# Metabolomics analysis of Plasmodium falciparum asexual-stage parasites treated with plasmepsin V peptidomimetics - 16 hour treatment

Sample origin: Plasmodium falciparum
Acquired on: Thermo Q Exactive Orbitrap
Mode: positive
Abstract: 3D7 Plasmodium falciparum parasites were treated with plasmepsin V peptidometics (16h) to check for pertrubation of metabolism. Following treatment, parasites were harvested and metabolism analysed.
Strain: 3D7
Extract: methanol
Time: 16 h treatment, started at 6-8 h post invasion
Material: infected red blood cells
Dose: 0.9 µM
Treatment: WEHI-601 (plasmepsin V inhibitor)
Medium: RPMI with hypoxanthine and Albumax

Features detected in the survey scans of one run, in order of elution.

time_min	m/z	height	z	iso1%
4.04	733.614	2.4e5	-	-
4.04	617.058	2.4e5	-	-
4.04	686.307	1.3e5	-	-
4.04	721.550	1.2e5	-	-
4.06	659.011	2.3e5	-	-
4.06	375.154	1.1e5	-	-
4.07	706.589	3.2e5	-	-
4.07	661.082	3.0e5	-	-
4.07	788.500	2.7e5	-	-
4.07	671.202	2.7e5	-	-
4.07	749.245	2.6e5	-	-
4.07	685.986	2.4e5	-	-
4.07	632.848	1.2e5	-	-
4.09	824.137	3.2e5	-	-
4.09	719.674	2.7e5	-	-
4.09	807.633	2.5e5	-	-
4.09	785.486	2.5e5	-	-
4.09	693.533	2.3e5	-	-
4.09	282.279	1.2e5	-	-
4.10	846.151	3.1e5	-	-
4.10	656.080	2.9e5	-	-
4.10	686.096	2.8e5	-	-
4.10	662.716	2.8e5	-	-
4.10	676.025	2.7e5	-	-
4.10	780.237	2.6e5	-	-
4.10	628.487	2.6e5	-	-
4.12	813.256	3.1e5	-	-
4.12	724.786	3.1e5	-	-
4.12	711.544	3.1e5	-	-
4.12	851.659	2.7e5	-	-
4.12	763.920	2.4e5	-	-
4.12	685.230	2.3e5	-	-
4.12	758.916	2.2e5	-	-
4.12	656.860	1.6e5	-	-
4.13	734.680	3.1e5	-	-
4.13	650.206	2.5e5	-	-
4.13	707.144	2.0e5	-	-
4.15	664.602	3.1e5	-	-
4.15	741.463	3.1e5	-	-
4.15	730.012	2.9e5	-	-
